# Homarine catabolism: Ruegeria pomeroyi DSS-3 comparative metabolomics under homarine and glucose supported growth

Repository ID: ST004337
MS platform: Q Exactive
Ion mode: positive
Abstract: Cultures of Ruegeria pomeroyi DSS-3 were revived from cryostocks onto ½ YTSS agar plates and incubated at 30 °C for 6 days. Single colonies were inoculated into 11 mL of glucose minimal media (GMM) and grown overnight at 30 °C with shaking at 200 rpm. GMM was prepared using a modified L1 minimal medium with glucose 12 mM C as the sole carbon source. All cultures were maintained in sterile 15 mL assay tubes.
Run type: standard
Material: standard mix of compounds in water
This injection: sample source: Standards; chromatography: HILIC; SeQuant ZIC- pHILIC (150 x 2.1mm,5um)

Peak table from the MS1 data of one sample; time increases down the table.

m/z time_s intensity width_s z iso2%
180.102 492 2.3e4 7 - -
123.094 493 8.1e4 29 - -
333.184 493 3.9e4 22 - -
69.045 494 1.6e5 6 - -
90.092 494 1.0e5 3 - -
244.119 494 9.4e4 7 - -
217.108 494 8.3e4 8 - -
279.158 494 7.7e4 5 - -
184.072 494 5.7e4 13 - -
93.045 494 5.3e4 16 - -
119.061 494 4.7e4 5 - -
353.182 494 4.7e4 9 - -
162.076 495 5.6e4 7 - -
342.202 495 3.2e4 10 - -
136.022 495 2.6e4 13 - -
124.103 495 8.6e4 43 - -
235.080 495 3.9e4 31 - -
95.086 495 3.2e4 26 - -
113.054 496 1.3e5 5 - -
315.301 496 3.4e4 5 - -
459.431 496 2.9e4 12 - -
105.127 497 3.0e4 5 - -
335.179 498 3.9e4 5 - -
145.986 498 3.4e4 15 - -
104.037 498 2.6e4 25 - -
557.071 499 3.4e4 9 - -
212.143 499 3.3e4 8 - -
226.159 499 3.0e4 7 - -
171.138 499 2.0e4 9 - -
123.081 500 3.3e4 11 - -
86.097 500 3.2e4 18 - -
142.123 500 2.5e4 7 - -
216.067 500 2.2e4 8 - -
66.035 501 3.7e4 16 - -
172.097 501 3.2e4 11 - -
199.996 502 1.1e5 16 - -
190.050 502 6.8e4 36 - -
166.064 502 3.5e4 7 - -
336.326 502 3.0e4 23 - -
612.136 503 3.5e4 5 - -
157.170 503 3.4e4 21 - -
213.093 503 2.6e4 7 - -
120.066 503 2.4e4 9 - -
115.095 504 2.1e4 11 - -
152.047 505 7.3e4 17 - -
808.145 505 5.8e4 13 - -
151.131 505 3.0e4 13 - -
158.081 505 2.4e4 9 - -
259.096 505 3.1e4 6 - -
333.040 506 7.6e4 19 - -
466.187 507 5.7e4 13 - -
581.427 507 5.7e4 18 - -
157.032 507 5.2e4 11 - -
135.067 508 1.7e5 4 - -
195.124 508 1.7e5 5 - -
103.087 508 1.6e5 5 - -
141.066 508 1.4e5 4 - -
145.097 508 1.4e5 5 - -
195.088 508 1.3e5 5 - -
123.092 508 1.2e5 7 - -
107.061 508 1.0e5 4 - -
270.147 508 8.6e4 4 - -
280.150 508 7.4e4 17 - -
136.051 508 5.9e4 15 - -
133.076 508 5.7e4 13 - -
325.160 509 1.4e5 42 - -
247.101 509 3.4e4 12 - -
173.059 510 1.6e5 19 - -
105.045 510 6.6e4 40 - -
179.048 510 6.5e4 17 - -
377.122 510 5.9e4 13 - -
544.127 510 5.3e4 19 - -
106.053 510 5.3e4 37 - -
488.065 510 4.9e4 18 - -
123.934 510 3.0e4 15 - -
168.066 511 1.7e5 17 - -
399.118 511 1.5e5 11 - -
219.041 511 6.7e4 22 - -
492.324 511 6.4e4 10 - -
267.155 511 6.0e4 17 - -
158.037 511 5.8e4 16 - -
148.097 511 4.4e4 26 - -
88.113 511 3.0e4 20 - -
145.069 511 2.8e4 12 - -
94.040 512 1.7e5 19 - -
126.055 512 1.2e5 17 - -
282.049 512 9.9e4 14 - -
111.743 512 3.6e4 7 - -
455.181 513 1.3e5 20 - -
399.104 513 1.1e5 15 - -
197.059 513 1.1e5 19 - -
139.050 513 7.4e4 38 - -
140.018 513 5.2e4 16 - -
150.027 513 4.4e4 30 - -
120.091 513 3.5e4 41 - -
365.182 513 3.1e4 10 - -
303.149 514 5.0e4 23 - -
157.032 514 6.1e4 14 - -
490.186 514 5.9e4 14 - -
336.326 514 3.1e4 30 - -
112.112 514 2.7e4 6 - -
612.136 515 4.8e4 10 - -
389.102 515 4.2e4 28 - -
348.067 515 4.1e4 8 - -
109.029 515 3.7e4 15 - -
95.019 515 3.4e4 30 - -
66.035 515 2.5e4 8 - -
193.988 516 5.5e4 24 - -
250.988 516 4.3e4 52 - -
270.148 517 3.3e4 35 - -
256.166 518 3.6e4 42 - -
195.088 518 3.1e4 39 - -
244.263 518 2.3e4 7 - -
60.058 519 1.3e5 99 - -
417.124 519 5.1e4 10 - -
130.086 519 4.6e4 80 - -
243.207 519 3.2e4 20 - -
313.176 519 2.9e4 20 - -
142.123 519 2.6e4 18 - -
104.037 519 2.6e4 41 - -
273.146 521 1.7e5 17 - -
256.263 521 3.2e4 42 - -
106.052 521 3.1e4 14 - -
217.107 521 2.0e4 8 - -
197.115 522 6.3e4 15 - -
157.170 522 4.7e4 60 - -
234.185 522 3.3e4 11 - -
111.067 522 2.4e4 43 - -
215.065 523 1.7e5 13 - -
97.040 523 6.4e4 31 - -
75.100 523 4.2e4 33 - -
166.086 523 2.9e4 26 - -
154.086 523 2.9e4 8 - -
152.022 523 2.8e4 8 - -
160.097 523 2.7e4 37 - -
208.170 523 2.6e4 26 - -
395.129 524 1.6e5 13 - -
213.109 524 5.2e4 12 - -
363.144 524 4.9e4 12 - -
100.040 524 3.8e4 31 - -
192.011 524 3.2e4 11 - -
95.086 524 3.1e4 48 - -
195.122 524 2.4e4 5 - -
224.100 524 2.1e4 16 - -
210.110 525 1.1e5 15 - -
153.041 525 1.1e5 14 - -
110.035 525 1.1e5 15 - -
175.036 525 6.2e4 13 - -
193.083 525 5.1e4 12 - -
85.051 525 3.0e4 28 - -
179.126 525 3.0e4 17 - -
133.076 525 2.6e4 10 - -
330.112 525 4.5e4 12 - -
154.044 525 2.8e4 28 - -
95.050 525 2.7e4 13 - -
120.056 525 2.6e4 7 - -
136.022 525 2.5e4 34 - -
352.259 525 2.3e4 34 - -
128.046 525 2.2e4 13 - -
808.146 526 1.2e5 22 - -
123.081 526 3.2e4 13 - -
183.063 526 3.1e4 8 - -
107.061 526 2.8e4 18 - -
285.098 526 2.6e4 17 - -
400.244 526 2.4e4 12 - -
123.933 526 2.1e4 20 - -
112.062 527 6.7e4 14 - -
172.097 527 3.0e4 49 - -
489.391 527 3.0e4 8 - -
62.982 527 3.0e4 34 - -
171.138 527 2.5e4 24 - -
65.027 527 2.1e4 12 - -
134.046 527 2.1e4 7 - -
141.000 528 8.3e4 87 - -
182.078 528 4.2e4 11 - -
373.147 528 3.8e4 13 - -
106.053 528 3.6e4 7 - -
72.045 528 2.3e4 26 - -
164.136 528 2.2e4 11 - -
788.170 529 1.1e5 18 1 -
846.130 529 4.3e4 18 - -
96.056 529 3.6e4 9 - -
108.056 529 2.7e4 17 - -
130.061 529 2.5e4 30 - -
233.112 529 2.1e4 24 - -
126.091 529 2.1e4 33 - -
196.080 529 2.0e4 7 - -
140.057 529 2.0e4 10 - -
342.202 530 3.0e4 28 - -
192.175 530 2.6e4 9 - -
193.134 530 2.5e4 26 - -
103.051 530 2.3e4 14 - -
151.097 531 2.7e4 18 - -
283.150 531 2.3e4 12 - -
157.097 531 2.2e4 30 - -
579.054 531 2.1e4 6 - -
146.081 531 1.7e4 27 - -
101.108 531 1.6e4 9 - -
479.094 532 1.3e5 27 - -
809.148 532 4.4e4 18 - -
133.061 532 2.7e4 29 - -
89.035 532 2.6e4 34 - -
668.199 532 2.4e4 17 - -
284.197 532 2.3e4 25 - -
210.058 532 2.3e4 30 - -
501.076 532 2.1e4 20 - -
127.039 532 1.6e4 7 - -
315.158 533 4.3e4 17 - -
286.109 533 3.7e4 18 - -
96.081 533 2.7e4 18 - -
162.128 533 1.6e4 11 - -
690.181 533 1.6e4 13 - -
535.089 534 1.0e5 29 1 -
439.101 534 2.3e4 11 - -
272.143 534 2.1e4 13 - -
217.107 534 2.1e4 24 - -
155.107 535 1.5e4 8 - -
124.076 535 1.5e4 8 - -
465.169 536 1.5e5 23 - -
148.097 536 3.8e4 33 - -
196.108 536 2.4e4 7 - -
154.086 536 2.3e4 26 - -
133.063 536 2.0e4 28 - -
371.327 536 1.9e4 18 - -
332.185 536 1.8e4 14 - -
165.147 536 1.6e4 6 - -
360.180 536 1.5e4 4 - -
455.167 536 8.1e4 24 - -
244.118 536 3.4e4 38 - -
830.127 536 2.4e4 22 - -
98.985 536 2.3e4 36 - -
180.102 536 1.8e4 17 - -
537.166 536 1.8e4 7 - -
250.051 537 1.5e5 25 1 10
176.092 537 6.0e4 27 - -
188.032 537 2.1e4 25 - -
557.071 538 6.7e4 26 - -
466.172 538 3.3e4 19 - -
470.936 538 3.2e4 14 - -
480.097 538 3.1e4 23 - -
316.285 538 2.0e4 20 - -
355.368 538 1.6e4 4 - -
120.066 539 4.1e4 31 - -
392.287 539 3.0e4 29 - -
158.154 539 2.4e4 24 - -
97.029 539 1.8e4 5 - -
147.077 539 1.5e4 15 - -
215.081 540 5.5e4 12 - -
212.139 540 4.9e4 9 - -
246.083 540 3.1e4 28 - -
216.067 540 2.9e4 26 - -
277.095 540 2.5e4 22 - -
315.109 540 2.3e4 30 - -
218.052 540 1.7e4 10 - -
133.076 540 1.6e4 20 - -
186.185 540 1.6e4 6 - -
132.077 540 1.5e4 19 - -
152.047 541 5.7e4 13 - -
182.048 541 4.1e4 32 - -
266.100 541 3.7e4 31 - -
275.175 541 2.2e4 9 - -
392.959 541 2.1e4 17 - -
130.050 541 2.0e4 16 - -
166.050 541 1.8e4 15 - -
199.180 541 1.7e4 16 - -
275.104 541 1.6e4 10 - -
278.995 541 1.5e4 10 - -
87.092 542 9.7e4 4 - -
236.073 542 4.0e4 33 - -
109.076 542 2.4e4 33 - -
278.903 542 2.0e4 21 - -
256.227 542 1.7e4 19 - -
97.065 542 1.6e4 19 - -
129.102 542 1.6e4 7 - -
137.082 542 1.6e4 6 - -
261.121 543 9.9e4 33 - -
250.178 543 2.8e4 18 - -
244.191 543 2.3e4 19 - -
115.095 543 2.0e4 26 - -
128.954 543 1.5e4 19 - -
139.050 544 4.7e4 13 - -
147.080 544 2.3e4 36 - -
154.097 544 2.1e4 19 - -
161.092 544 1.9e4 20 - -
140.107 544 1.6e4 14 - -
316.188 545 5.5e4 29 - -
159.076 545 2.8e4 28 - -
391.961 545 2.4e4 19 - -
278.211 545 1.9e4 17 - -
200.058 545 1.6e4 8 - -
199.121 546 7.9e4 14 - -
251.223 546 1.6e4 17 - -
67.030 546 1.5e4 11 - -
181.008 547 7.1e4 14 - -
552.871 547 2.1e4 12 - -
155.131 547 2.0e4 14 - -
147.984 547 1.7e4 18 - -
153.091 547 1.7e4 19 - -
141.066 548 5.2e4 20 - -
220.106 548 4.8e4 12 - -
352.909 548 2.4e4 10 - -
339.264 548 1.9e4 27 - -
122.027 548 1.9e4 21 - -
182.118 548 1.5e4 23 - -
106.075 549 2.6e4 33 - -
244.264 549 2.3e4 20 - -
143.081 549 2.2e4 21 - -
537.166 549 1.8e4 8 - -
127.073 549 9.2e4 17 - -
256.177 549 2.8e4 12 - -
400.887 549 2.4e4 14 - -
142.086 549 2.1e4 19 - -
193.095 549 1.9e4 12 - -
245.076 549 1.8e4 14 - -
105.045 550 4.8e4 55 - -
162.009 550 2.3e4 16 - -
84.058 550 2.3e4 35 - -
127.062 550 2.0e4 26 - -
97.065 550 1.8e4 8 - -
356.880 550 1.5e4 15 - -
87.092 551 1.1e5 4 - -
85.077 551 7.0e4 8 - -
117.066 551 4.8e4 10 - -
128.082 551 3.9e4 4 - -
88.051 551 3.8e4 46 - -
126.103 551 3.6e4 7 - -
100.051 551 3.5e4 19 - -
115.087 551 3.3e4 20 - -
173.129 551 2.8e4 12 - -
206.040 551 2.6e4 10 - -
99.092 551 2.3e4 17 - -
359.091 551 1.8e4 7 - -
423.183 551 1.7e4 26 - -
167.107 551 1.5e4 6 - -
527.171 552 8.1e4 17 - -
206.102 552 2.6e4 10 - -
119.084 552 2.2e4 15 - -
199.169 552 2.1e4 26 - -
162.115 552 1.9e4 7 - -
286.115 552 1.9e4 11 - -
175.119 552 1.8e4 20 - -
148.112 553 3.5e4 11 - -
369.094 553 3.3e4 11 - -
215.088 553 2.1e4 14 - -
324.053 554 2.9e4 15 - -
228.232 554 2.5e4 35 - -
76.040 554 1.9e4 14 - -
149.060 555 2.1e4 22 - -
169.986 556 1.2e5 22 - -
589.173 556 7.1e4 13 - -
517.169 556 2.7e4 7 - -
67.042 556 2.5e4 43 - -
188.128 556 2.0e4 21 - -
113.108 556 1.7e4 13 - -
347.107 557 1.7e5 18 1 -
127.073 557 8.5e4 17 - -
430.157 557 2.8e4 10 - -
495.186 557 2.1e4 6 - -
273.018 558 2.9e4 13 - -
127.025 559 1.5e5 6 - -
106.053 559 3.6e4 14 - -
124.042 559 3.4e4 9 - -
698.121 559 3.1e4 12 - -
315.158 559 2.1e4 7 - -
153.054 560 1.3e5 18 - -
484.106 560 5.5e4 13 - -
229.199 560 3.9e4 21 - -
93.045 560 3.3e4 13 - -
343.154 560 2.7e4 15 - -
81.045 561 1.4e5 130 - -
567.190 561 7.4e4 13 - -
295.000 561 2.3e4 7 - -
192.175 561 2.3e4 15 - -
112.076 561 2.2e4 24 - -
323.058 562 5.9e4 15 - -
387.162 562 5.9e4 12 - -
110.035 562 5.5e4 24 - -
166.064 562 4.6e4 31 - -
156.077 562 4.5e4 26 - -
91.055 562 4.4e4 23 - -
163.978 562 3.9e4 14 - -
523.048 563 8.8e4 9 - -
108.012 563 7.8e4 16 - -
773.075 563 5.0e4 8 - -
253.033 563 3.3e4 5 - -
140.037 563 2.6e4 43 - -
135.030 563 1.7e5 18 - -
342.152 563 1.3e5 15 - -
184.058 563 1.2e5 19 - -
170.117 563 5.9e4 12 - -
195.122 563 4.4e4 9 - -
70.066 564 1.1e5 16 - -
524.221 564 7.0e4 10 - -
396.395 564 4.2e4 19 - -
139.050 564 4.0e4 28 - -
127.019 564 4.0e4 18 - -
385.129 564 3.9e4 18 - -
329.280 564 2.8e4 13 - -
220.129 565 1.6e5 13 - -
398.033 565 1.1e5 14 - -
